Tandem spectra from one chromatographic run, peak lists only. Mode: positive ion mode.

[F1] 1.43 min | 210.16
strong (>30%): 139.04 183.00 186.81 191.02 192.16 192.93 197.72 206.43
medium (5-30%): 119.12 127.23 133.44 135.13 145.27 149.14 150.13 152.87 159.37 167.13 171.40 173.38 175.26 181.05 182.02 194.28 199.03 200.89 205.40 209.96

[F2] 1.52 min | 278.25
strong (>30%): 166.10 278.13
weak (<5%): 151.08 165.44 261.16

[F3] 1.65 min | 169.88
strong (>30%): 145.71 167.14
medium (5-30%): 92.18 126.04 127.94 146.81 150.95 151.95 153.01 157.49 158.31 163.45 164.55 165.85 166.50 169.88
weak (<5%): 95.82 109.09 123.19 144.53 160.82

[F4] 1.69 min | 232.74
strong (>30%): 204.79 208.50 222.48
medium (5-30%): 128.78 149.61 165.57 174.15 175.99 177.03 185.99 186.84 188.99 190.12 191.02 196.98 202.79 203.82 206.97 211.85 214.18 215.03 217.02 220.86 223.46 224.73 226.62 229.61 232.72

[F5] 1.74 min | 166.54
strong (>30%): 125.74 143.70
medium (5-30%): 111.08 141.17 142.93 145.97 148.25 148.96 149.89 151.10 154.25 155.26 164.11 166.44
weak (<5%): 94.12 106.09 121.18 123.81 125.06 134.00 139.71 152.67 160.11 161.63

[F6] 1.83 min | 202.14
strong (>30%): 128.84 155.59 171.08 184.16 192.40 193.15
medium (5-30%): 98.94 101.12 110.86 127.48 134.54 140.62 146.99 148.20 149.58 156.46 161.36 162.08 164.71 167.42 168.96 170.28 176.26 177.75 179.95 183.07 189.40 191.26

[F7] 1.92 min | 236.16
strong (>30%): 74.84 86.78 103.02 130.87 144.02 218.05
medium (5-30%): 85.07 92.81 102.03 104.80 132.23 146.09 149.08 158.84 162.17 163.00 208.26 235.91
weak (<5%): 72.97 84.14 103.80 106.18 112.83 128.81 143.36 190.13 197.53 200.89

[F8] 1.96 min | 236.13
strong (>30%): 130.81 144.09
medium (5-30%): 73.05 75.00 85.06 86.89 92.73 103.19 104.72 129.72 158.08 159.11 188.31 218.07 236.05
weak (<5%): 100.67 101.83 118.62 148.99 177.03

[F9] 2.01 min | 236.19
strong (>30%): 87.00 130.87 143.88 218.14
medium (5-30%): 75.05 84.33 85.04 86.06 92.01 92.74 102.84 105.19 112.91 130.22 145.13 148.65 159.02 162.17 176.04 181.19 188.07 193.60 206.37 212.54 216.83 235.83
weak (<5%): 72.50 194.52

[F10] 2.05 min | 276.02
strong (>30%): 230.02
medium (5-30%): 175.96 180.01 182.04 195.96 197.96 201.92 207.89 212.06 226.00 239.99 257.97
weak (<5%): 132.03 146.89 150.12 160.01 162.14 169.14 170.26 185.33 189.87 197.00 199.93 206.56 228.05 244.22 256.97 265.44

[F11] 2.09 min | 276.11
strong (>30%): 230.06
medium (5-30%): 141.07 180.03 181.91 183.94 198.02 201.88 208.05 212.15 226.07 229.20 240.04 257.97
weak (<5%): 116.15 126.83 129.88 149.98 160.09 170.12 176.04 177.59 196.03 199.89 228.04 230.81 244.05 246.00 256.87

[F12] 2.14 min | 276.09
strong (>30%): 230.02
medium (5-30%): 159.92 198.01 201.84 207.99 212.01 240.08 244.11 258.01
weak (<5%): 141.22 147.02 169.06 176.08 180.01 182.01 195.99 199.98 210.01 215.97 226.09 227.89 228.60 230.93 231.77 245.10 246.12

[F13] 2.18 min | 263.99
strong (>30%): 152.06
medium (5-30%): 137.06 216.87 234.69 246.53 247.14 264.07
weak (<5%): 219.14 230.06 242.71 244.98 253.80

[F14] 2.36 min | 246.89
strong (>30%): 106.85
medium (5-30%): 88.79 140.60 186.04 188.13 189.46 217.98 218.74 225.29 229.02 230.23 234.42 235.59 236.69 246.84
weak (<5%): 71.04 85.09 98.00 147.80 172.08 185.00 187.02 205.00 210.28 211.32 216.24 220.76 240.63

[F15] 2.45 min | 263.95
strong (>30%): 152.08
medium (5-30%): 234.68 245.86 246.95 264.02
weak (<5%): 136.98 151.10 190.75 203.04 216.93 221.52 225.57 236.74 240.76 244.57 256.76 260.48

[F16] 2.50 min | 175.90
strong (>30%): 86.88 130.02 131.21 146.90 147.86 151.76 157.95 163.24 164.92 165.67 172.05 173.88 175.73
medium (5-30%): 58.69 88.88 106.97 107.89 115.13 119.05 132.86 150.83 152.64 153.75 156.86 161.96 163.90 170.69 173.27

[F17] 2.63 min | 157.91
strong (>30%): 106.86 124.86 140.86
medium (5-30%): 84.12 97.11 101.88 110.84 112.00 115.97 126.98 128.92 129.85 139.08 139.97 145.23 147.16 147.96 148.95 158.07
weak (<5%): 85.63 95.00 99.63 103.80 115.22 123.02 124.24 131.00 146.03

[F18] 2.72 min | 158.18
strong (>30%): 106.92 124.83 140.91
medium (5-30%): 89.91 98.04 102.07 114.42 115.62 129.06 130.07 136.37 139.94 154.07
weak (<5%): 72.02 85.05 87.52 96.80 111.89 121.97 122.90 123.57 126.43 131.14 147.78 148.74

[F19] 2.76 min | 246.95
strong (>30%): 106.84 218.67
medium (5-30%): 88.85 139.84 140.59 202.10 228.92 229.57 236.04 246.70
weak (<5%): 70.83 85.03 98.41 117.97 142.96 147.91 163.11 183.50 185.07 192.18 205.62 207.62 217.38 219.31 226.01 234.90 238.13 240.45

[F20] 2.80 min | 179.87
strong (>30%): 162.79
medium (5-30%): 122.33 151.03 160.98 165.14 166.74 168.11 176.55
weak (<5%): 119.84 123.03 137.20 156.66 179.91

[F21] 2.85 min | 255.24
strong (>30%): 226.71 235.97 237.00
medium (5-30%): 98.91 109.02 124.49 134.85 156.49 165.15 186.85 192.99 197.90 204.89 209.06 209.98 218.78 222.51 223.15 227.65 228.27 230.73 239.00 241.94 242.64 244.87 245.74 246.61 250.86

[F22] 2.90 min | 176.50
strong (>30%): 147.86 148.89 157.87 165.67
medium (5-30%): 115.77 129.94 130.93 131.93 134.98 153.00 158.93 163.55 164.29 166.67 172.08 172.94 176.70
weak (<5%): 87.72 88.93 94.17 120.21 129.31 132.89 140.37 146.23 149.63 154.95 170.51

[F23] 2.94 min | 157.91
strong (>30%): 106.91 124.82 140.75
medium (5-30%): 86.08 102.05 111.01 112.17 128.87 129.86 139.08 147.71 153.97 157.85
weak (<5%): 46.00 56.92 84.27 85.40 88.06 94.98 116.09 121.01 123.02 123.67 146.30 154.70

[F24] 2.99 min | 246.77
strong (>30%): 106.83 218.63 228.62
medium (5-30%): 84.88 106.23 118.01 173.63 182.93 192.77 204.34 210.96 229.39 230.04 236.63 240.65
weak (<5%): 70.91 140.86 188.21 217.29 222.91

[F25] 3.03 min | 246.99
strong (>30%): 106.90
medium (5-30%): 88.83 98.56 106.30 140.76 200.64 218.59 228.94 230.19 236.22 243.25 244.18
weak (<5%): 72.14 84.63 117.85 123.06 158.25 174.85 204.93 210.68 223.53 232.46 235.47 239.59 246.90

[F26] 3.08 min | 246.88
strong (>30%): 106.90
medium (5-30%): 71.22 72.15 88.90 106.28 117.85 123.85 140.67 184.45 218.80 222.61 228.86 231.37 236.04
weak (<5%): 84.48 98.68 104.98 187.08 199.95 202.14 217.09 224.59 228.10 230.28 233.26 234.92 236.72 242.08

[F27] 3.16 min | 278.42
strong (>30%): 166.09 278.14
medium (5-30%): 151.14
weak (<5%): 167.13 261.02

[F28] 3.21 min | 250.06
strong (>30%): 138.27 169.97 194.81 204.81 218.59 220.78 222.74 226.84 228.33 230.92 233.09 237.78 239.76 250.02
medium (5-30%): 105.05 160.92 179.01 193.13 198.49 206.63 208.60 219.51 221.83 232.11 234.96 238.75 244.26 247.49

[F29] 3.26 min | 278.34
strong (>30%): 166.11 278.10
medium (5-30%): 151.17
weak (<5%): 167.21

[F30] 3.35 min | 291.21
strong (>30%): 150.96
medium (5-30%): 132.90 140.56 150.26 228.74 260.76 261.80 272.94 279.64
weak (<5%): 184.74 193.11 216.78 257.31 263.43 266.73 275.45 281.52

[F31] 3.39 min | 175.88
strong (>30%): 86.97 129.96 146.70 147.95 158.00 165.74 172.09
medium (5-30%): 59.00 85.97 112.83 115.74 129.09 130.76 133.09 135.87 137.43 151.84 153.04 157.22 159.07 162.99 164.47 169.77 175.66
weak (<5%): 88.16 102.77 147.31 161.58

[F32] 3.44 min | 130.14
strong (>30%): 73.97
medium (5-30%): 43.60 56.87 85.03 90.03 106.71 112.96 117.53 119.33 127.37 129.83
weak (<5%): 59.19 88.14 89.01 111.06 111.75

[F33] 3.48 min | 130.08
strong (>30%): 74.09
medium (5-30%): 56.96 71.83 85.06 86.15 111.00 112.02 116.71 117.53
weak (<5%): 40.90 100.23 113.09 118.64

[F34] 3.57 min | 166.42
strong (>30%): 125.76 143.61 147.91 148.72 151.19
medium (5-30%): 55.25 110.49 111.09 121.06 125.08 130.88 134.23 138.17 142.62 160.77 161.47
weak (<5%): 60.05 123.12 149.71 152.23 157.09 158.04 158.79

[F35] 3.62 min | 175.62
strong (>30%): 86.83 130.89 147.10 147.85 156.86 165.51 171.60 172.33
medium (5-30%): 59.88 82.95 88.04 104.99 124.60 130.16 138.77 142.69 148.81 151.63 155.97 157.85 158.85 161.83 163.14 164.32 168.65 169.50 170.91 175.69

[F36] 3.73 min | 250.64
strong (>30%): 138.23 176.47 223.02 232.93
medium (5-30%): 121.14 122.80 129.29 131.14 149.09 180.96 196.88 202.64 206.28 214.91 216.38 217.26 222.13 225.71 226.80 231.76 234.83 239.79 240.67 250.61
weak (<5%): 174.76 191.25 203.62 248.69

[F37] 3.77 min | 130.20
strong (>30%): 57.08 73.97 85.05 113.02 126.23
medium (5-30%): 40.77 72.00 89.87 103.32 112.04

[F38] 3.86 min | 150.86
strong (>30%): 89.03 127.73 132.82
medium (5-30%): 44.92 94.86 107.23 109.25 109.98 123.30 131.68 134.06 138.94 145.48 146.83
weak (<5%): 86.88 106.38 114.99 126.64 130.57 134.77 144.55 147.83

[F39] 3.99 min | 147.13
strong (>30%): 128.94 130.03 134.68 139.22 143.86
medium (5-30%): 58.17 85.84 105.81 118.22 125.73 128.16 135.31 136.20 142.88 146.91
weak (<5%): 55.65 88.29 100.06 102.97 118.84 121.80 130.99 133.44 144.94

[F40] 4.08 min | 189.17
strong (>30%): 125.46 144.01 147.20 160.59 162.46 165.54 170.70 171.95 177.66 185.03 186.39
medium (5-30%): 83.14 119.14 131.91 132.96 141.89 145.68 147.90 151.79 152.96 158.00 167.94 172.87 173.95 176.50 178.72 179.51 183.49

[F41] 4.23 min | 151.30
strong (>30%): 88.93 127.67 132.83 147.59
medium (5-30%): 45.25 88.24 95.01 103.90 106.21 106.92 109.23 123.13 126.39 134.30 138.90 139.65 145.59
weak (<5%): 62.85 93.00 104.87 107.89 110.00 130.92 143.06

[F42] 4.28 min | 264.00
strong (>30%): 152.06
medium (5-30%): 247.09 264.13
weak (<5%): 151.20 190.40 216.62 218.67 234.83 245.18 246.03

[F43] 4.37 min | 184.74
strong (>30%): 113.99 148.85 161.72 166.05 166.94
medium (5-30%): 70.98 85.10 98.57 106.89 114.89 123.86 125.33 128.88 139.34 140.94 142.47 143.86 145.03 148.17 153.89 154.79 165.24 167.75 173.41 178.58 184.73
weak (<5%): 113.38 170.51

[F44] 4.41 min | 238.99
strong (>30%): 132.92
medium (5-30%): 88.99 132.19 151.06 174.89 176.82 194.92 220.50 221.13 239.19
weak (<5%): 106.92 111.89 148.78 150.39 184.89 191.85 192.94 210.73 213.37 219.45 221.91

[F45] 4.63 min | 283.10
strong (>30%): 132.89 176.85 265.02
medium (5-30%): 88.91 129.90 134.91 140.64 151.02 153.84 170.55 175.27 184.27 194.96 210.86 211.48 212.10 213.17 218.83 220.90 222.98 227.01 236.08 236.74 239.00 247.01 259.71 263.90 265.97

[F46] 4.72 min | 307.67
strong (>30%): 291.06
medium (5-30%): 148.58 195.90 204.96 217.46 221.59 223.96 234.16 235.10 237.92 248.30 252.46 253.37 269.06 271.14 275.99 278.23 279.70 283.03 289.15 290.15 295.95 306.01
weak (<5%): 218.67 227.41 238.71 242.79 251.32

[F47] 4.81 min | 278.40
strong (>30%): 166.08 278.13
medium (5-30%): 151.15 167.07
weak (<5%): 260.89

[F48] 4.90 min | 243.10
strong (>30%): 225.00 226.03
medium (5-30%): 88.03 98.14 154.12 172.01 187.75 188.89 197.29 199.20 206.89 207.98 211.02 213.16 214.64 223.99 228.93 232.66 241.02 243.11
weak (<5%): 81.27 114.00 157.97 161.02 184.15 198.21 205.73 227.66

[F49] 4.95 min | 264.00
strong (>30%): 152.14
medium (5-30%): 151.53 246.80 264.12
weak (<5%): 137.15 191.06 205.04 208.34 209.80 231.80 261.93

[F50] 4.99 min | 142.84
strong (>30%): 107.00 125.01
medium (5-30%): 66.93 79.07 81.11 94.96 97.02 119.88
weak (<5%): 71.36 75.07 82.89 96.36 98.99 105.61 110.97 124.04 125.90 137.77 140.10

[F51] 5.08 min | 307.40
strong (>30%): 260.96 288.82
medium (5-30%): 115.84 130.75 138.80 140.45 150.98 175.83 178.79 206.86 217.01 222.69 234.74 243.10 248.18 250.28 252.45 257.90 267.06 268.50 278.59 279.76 283.93 284.88 289.59 293.04 295.85 303.97
